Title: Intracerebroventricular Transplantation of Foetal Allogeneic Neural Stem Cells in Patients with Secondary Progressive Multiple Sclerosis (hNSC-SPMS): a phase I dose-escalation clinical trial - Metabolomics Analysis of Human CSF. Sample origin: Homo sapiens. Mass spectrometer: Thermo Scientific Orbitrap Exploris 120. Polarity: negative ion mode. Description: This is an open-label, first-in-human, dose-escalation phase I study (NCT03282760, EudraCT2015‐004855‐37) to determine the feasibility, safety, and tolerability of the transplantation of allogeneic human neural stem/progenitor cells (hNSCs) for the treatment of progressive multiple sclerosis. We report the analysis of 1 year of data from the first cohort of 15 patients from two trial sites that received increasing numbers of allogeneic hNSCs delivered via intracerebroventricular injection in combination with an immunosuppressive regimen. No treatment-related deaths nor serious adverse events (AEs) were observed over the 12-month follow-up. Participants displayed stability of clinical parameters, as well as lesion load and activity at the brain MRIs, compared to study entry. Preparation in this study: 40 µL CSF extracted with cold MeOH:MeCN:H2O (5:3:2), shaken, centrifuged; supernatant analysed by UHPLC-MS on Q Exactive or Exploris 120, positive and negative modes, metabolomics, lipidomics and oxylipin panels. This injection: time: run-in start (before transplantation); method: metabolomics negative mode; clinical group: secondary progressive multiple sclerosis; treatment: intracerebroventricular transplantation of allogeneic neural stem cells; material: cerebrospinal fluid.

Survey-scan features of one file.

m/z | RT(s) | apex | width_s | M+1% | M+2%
449.0977 | 141 | 1.5e6 | 1 | 28 | 16
118.9269 | 141 | 1.5e6 | 6 | - | -
376.0408 | 141 | 1.1e6 | 1 | - | -
507.0308 | 141 | 1.0e6 | 1 | - | -
413.0154 | 141 | 7.7e5 | 1 | 25 | -
436.0410 | 141 | 6.3e5 | 1 | - | -
357.0134 | 141 | 4.3e5 | 2 | - | -
437.1277 | 141 | 4.2e5 | 1 | - | -
155.0018 | 141 | 3.4e5 | 10 | - | -
377.0388 | 141 | 3.3e5 | 1 | - | -
282.9950 | 141 | 3.0e5 | 1 | - | -
445.1127 | 141 | 1.9e5 | 3 | - | -
71.0139 | 141 | 9.6e4 | 2 | - | -
677.5494 | 141 | 9.5e4 | 3 | - | -
421.2990 | 141 | 6.8e4 | 4 | - | -
649.0885 | 141 | 2.9e5 | 1 | - | -
329.2883 | 141 | 1.9e5 | 7 | - | -
277.1843 | 141 | 1.6e5 | 6 | - | -
126.9359 | 141 | 8.2e4 | 4 | - | -
702.5969 | 141 | 7.6e4 | 2 | - | -
143.9914 | 141 | 7.2e4 | 3 | - | -
404.2921 | 141 | 6.8e4 | 2 | - | -
393.2777 | 141 | 6.6e4 | 2 | - | -
366.2686 | 142 | 8.5e5 | 5 | - | -
389.0401 | 142 | 6.1e5 | 1 | 28 | 10
439.0689 | 142 | 5.8e5 | 2 | 28 | 45
515.0669 | 142 | 4.9e5 | 1 | 31 | 63
248.0799 | 142 | 4.5e5 | 10 | - | -
366.2173 | 142 | 2.4e5 | 4 | - | -
237.0440 | 142 | 2.2e5 | 1 | - | -
803.1601 | 142 | 1.9e5 | 2 | 81 | 53
355.2489 | 142 | 1.8e5 | 2 | - | -
315.0579 | 142 | 1.7e5 | 4 | - | -
344.1750 | 142 | 1.4e5 | 4 | - | -
789.1449 | 142 | 1.3e5 | 1 | - | -
653.0871 | 142 | 1.3e5 | 2 | - | -
298.0511 | 142 | 9.5e4 | 2 | - | -
515.4501 | 142 | 7.1e5 | 1 | 29 | -
806.1349 | 142 | 5.2e5 | 2 | 75 | 43
65.0145 | 142 | 4.8e5 | 5 | - | -
525.2011 | 142 | 2.8e5 | 5 | 47 | -
326.1877 | 142 | 2.2e5 | 7 | - | -
327.0942 | 142 | 2.1e5 | 1 | - | -
491.3594 | 142 | 1.7e5 | 2 | - | -
165.0193 | 142 | 1.4e5 | 6 | - | -
391.1256 | 142 | 1.3e5 | 4 | - | -
790.1451 | 142 | 1.2e5 | 2 | - | -
527.2532 | 142 | 9.7e4 | 5 | - | -
822.1165 | 142 | 9.3e4 | 2 | 56 | -
551.3626 | 142 | 7.2e4 | 3 | - | -
490.9990 | 142 | 7.1e4 | 2 | - | -
957.1511 | 142 | 6.6e4 | 2 | - | -
559.0389 | 142 | 6.3e5 | 1 | 36 | 46
297.2435 | 142 | 2.0e5 | 4 | - | -
659.0269 | 142 | 1.5e5 | 2 | - | -
670.1759 | 142 | 1.3e5 | 2 | - | -
583.0290 | 142 | 9.1e4 | 1 | - | -
447.1092 | 142 | 7.5e4 | 2 | - | -
793.1674 | 142 | 7.0e4 | 2 | - | -
787.0524 | 142 | 6.9e4 | 2 | - | -
523.0621 | 142 | 1.5e6 | 1 | 42 | 24
645.1304 | 142 | 5.3e5 | 3 | 50 | 78
586.0576 | 142 | 1.9e5 | 1 | - | -
493.0332 | 142 | 1.5e5 | 3 | - | -
635.0370 | 143 | 1.5e6 | 1 | 43 | 58
599.0603 | 143 | 1.4e6 | 1 | 45 | 31
519.1035 | 143 | 8.1e5 | 2 | 36 | 23
300.0257 | 143 | 6.2e5 | 4 | - | -
662.0560 | 143 | 3.8e5 | 1 | - | -
639.0315 | 143 | 2.8e5 | 1 | - | -
512.3618 | 143 | 2.0e5 | 6 | - | -
156.9447 | 143 | 1.5e5 | 4 | - | -
579.1246 | 143 | 1.1e5 | 1 | - | -
537.3834 | 143 | 9.8e4 | 2 | - | -
128.0353 | 143 | 8.2e4 | 2 | - | -
409.2726 | 143 | 1.3e6 | 1 | 24 | 32
585.5284 | 143 | 1.4e5 | 3 | - | -
115.0037 | 143 | 1.2e5 | 6 | - | -
611.3291 | 143 | 1.0e5 | 4 | - | -
419.3016 | 143 | 4.1e5 | 2 | - | -
103.0401 | 143 | 3.1e5 | 6 | - | -
379.2159 | 143 | 1.6e5 | 2 | - | -
74.9908 | 144 | 9.8e5 | 1 | - | -
247.0439 | 144 | 6.8e5 | 2 | - | -
89.0244 | 144 | 5.4e5 | 8 | - | -
359.0476 | 144 | 5.3e5 | 1 | - | -
484.9955 | 144 | 5.3e5 | 1 | - | -
282.9951 | 144 | 3.1e5 | 2 | - | -
469.2829 | 144 | 2.9e5 | 5 | - | -
486.9929 | 144 | 2.7e5 | 1 | - | -
167.0200 | 144 | 2.1e5 | 2 | - | -
391.2887 | 144 | 1.5e5 | 9 | - | -
651.0863 | 144 | 1.5e5 | 3 | - | -
450.0929 | 144 | 1.5e6 | 1 | 25 | -
325.1844 | 144 | 1.0e6 | 10 | - | -
595.1017 | 144 | 8.8e5 | 2 | 56 | 40
445.2392 | 144 | 8.1e5 | 8 | - | -
169.0344 | 144 | 8.0e5 | 1 | - | -
82.9541 | 144 | 3.1e5 | 13 | - | -
509.2609 | 144 | 2.9e5 | 3 | - | -
408.2690 | 144 | 2.5e5 | 3 | - | -
150.9888 | 144 | 2.5e5 | 1 | - | -
179.0350 | 144 | 2.1e5 | 2 | - | -
74.9902 | 144 | 2.1e5 | 1 | - | -
135.9710 | 144 | 2.0e5 | 13 | - | -
701.5942 | 144 | 1.7e5 | 4 | - | -
534.3544 | 144 | 1.6e5 | 3 | - | -
160.9373 | 144 | 1.4e5 | 3 | - | -
126.9647 | 144 | 9.5e5 | 23 | - | -
216.8538 | 144 | 5.0e5 | 9 | - | -
407.2569 | 144 | 1.1e6 | 1 | - | -
441.2630 | 144 | 2.5e5 | 4 | - | -
523.1164 | 145 | 1.2e6 | 1 | - | -
445.0847 | 145 | 8.6e5 | 1 | - | -
302.0051 | 145 | 8.3e5 | 1 | - | -
581.0312 | 145 | 7.0e5 | 1 | - | -
80.9169 | 145 | 6.2e5 | 44 | - | -
629.1250 | 145 | 3.1e5 | 2 | - | -
653.0865 | 145 | 2.6e5 | 3 | - | -
539.0935 | 145 | 1.5e6 | 1 | 30 | 29
531.0464 | 145 | 1.0e6 | 1 | 23 | -
453.0365 | 145 | 8.5e5 | 1 | - | -
136.8632 | 145 | 8.3e5 | 2 | - | -
495.0489 | 145 | 7.5e5 | 1 | - | -
662.0558 | 145 | 6.4e5 | 2 | 54 | 48
467.0540 | 145 | 4.0e5 | 1 | - | -
567.0883 | 145 | 2.3e5 | 2 | - | -
733.1738 | 146 | 7.7e5 | 3 | - | -
359.0840 | 146 | 2.1e5 | 3 | - | -
743.1936 | 146 | 1.2e6 | 3 | 64 | -
583.0289 | 146 | 3.2e5 | 3 | - | -
785.0536 | 146 | 3.1e5 | 3 | - | -
584.0281 | 146 | 2.0e5 | 2 | - | -
167.0475 | 146 | 1.8e5 | 2 | - | -
727.1420 | 146 | 1.6e5 | 3 | - | -
505.0516 | 146 | 9.1e5 | 1 | - | -
747.1175 | 146 | 3.7e5 | 3 | 42 | -
661.0251 | 146 | 3.5e5 | 2 | - | -
93.0013 | 146 | 3.3e5 | 2 | - | -
166.0468 | 146 | 3.0e5 | 2 | - | -
726.1785 | 146 | 2.7e5 | 3 | 67 | 67
321.0628 | 146 | 2.6e5 | 1 | - | -
781.0946 | 146 | 2.6e5 | 2 | - | -
787.0513 | 146 | 2.4e5 | 2 | - | -
773.2048 | 146 | 1.9e5 | 4 | - | -
138.8602 | 146 | 1.8e5 | 12 | - | -
135.8948 | 146 | 1.6e5 | 7 | - | -
409.2626 | 146 | 1.6e5 | 2 | - | -
116.9724 | 146 | 1.3e5 | 2 | - | -
205.1597 | 147 | 1.2e6 | 1 | - | -
250.1448 | 147 | 7.0e5 | 1 | - | -
243.0533 | 147 | 2.9e5 | 3 | - | -
617.4817 | 147 | 1.9e5 | 6 | - | -
112.9550 | 147 | 1.4e5 | 4 | - | -
823.1141 | 147 | 1.1e5 | 4 | - | -
134.8947 | 147 | 1.4e6 | 8 | - | -
573.0909 | 147 | 1.3e6 | 2 | 38 | -
298.0508 | 147 | 1.2e6 | 2 | - | -
74.9908 | 147 | 9.9e5 | 2 | - | -
92.0216 | 147 | 8.7e5 | 2 | - | -
300.0258 | 147 | 6.5e5 | 1 | - | -
136.8917 | 147 | 6.5e5 | 5 | - | -
658.0297 | 147 | 6.4e5 | 1 | - | -
745.1921 | 147 | 6.3e5 | 3 | 63 | -
241.0390 | 147 | 6.0e5 | 2 | - | -
601.1109 | 147 | 5.8e5 | 1 | - | -
300.0434 | 147 | 5.1e5 | 2 | - | -
301.0233 | 147 | 4.4e5 | 1 | - | -
783.0932 | 147 | 3.7e5 | 2 | - | -
655.0683 | 147 | 3.7e5 | 2 | - | -
734.1743 | 147 | 2.9e5 | 4 | - | -
782.0961 | 147 | 2.6e5 | 2 | - | -
114.9357 | 147 | 2.0e5 | 2 | - | -
285.0652 | 147 | 1.9e5 | 3 | - | -
167.0200 | 147 | 1.9e5 | 1 | - | -
103.0037 | 147 | 1.8e5 | 6 | - | -
187.0607 | 147 | 1.2e5 | 4 | - | -
731.0666 | 147 | 1.3e6 | 5 | - | -
585.0989 | 147 | 1.2e6 | 1 | - | -
745.1183 | 147 | 7.2e5 | 2 | 62 | -
421.3089 | 147 | 6.4e5 | 2 | 28 | 35
733.0643 | 147 | 6.0e5 | 2 | - | -
857.0926 | 147 | 4.6e5 | 4 | 58 | -
580.0642 | 147 | 4.4e5 | 1 | - | -
433.0120 | 147 | 3.9e5 | 2 | - | -
226.0248 | 147 | 3.6e5 | 3 | - | -
160.0378 | 147 | 2.3e5 | 1 | - | -
953.1227 | 147 | 1.9e5 | 3 | 69 | -
217.8540 | 147 | 1.4e5 | 5 | - | -
150.9889 | 147 | 1.4e5 | 1 | - | -
433.0664 | 147 | 1.3e6 | 1 | - | -
445.3535 | 147 | 1.2e6 | 3 | 28 | -
523.0622 | 147 | 1.1e6 | 2 | 41 | -
302.0051 | 147 | 7.2e5 | 2 | - | -
228.9661 | 147 | 6.8e5 | 1 | - | -
509.1005 | 147 | 5.1e5 | 1 | - | -
583.0830 | 147 | 3.4e5 | 1 | - | -
525.1133 | 147 | 2.1e5 | 2 | - | -
520.3934 | 147 | 1.4e5 | 3 | - | -
93.0207 | 147 | 1.4e5 | 2 | - | -
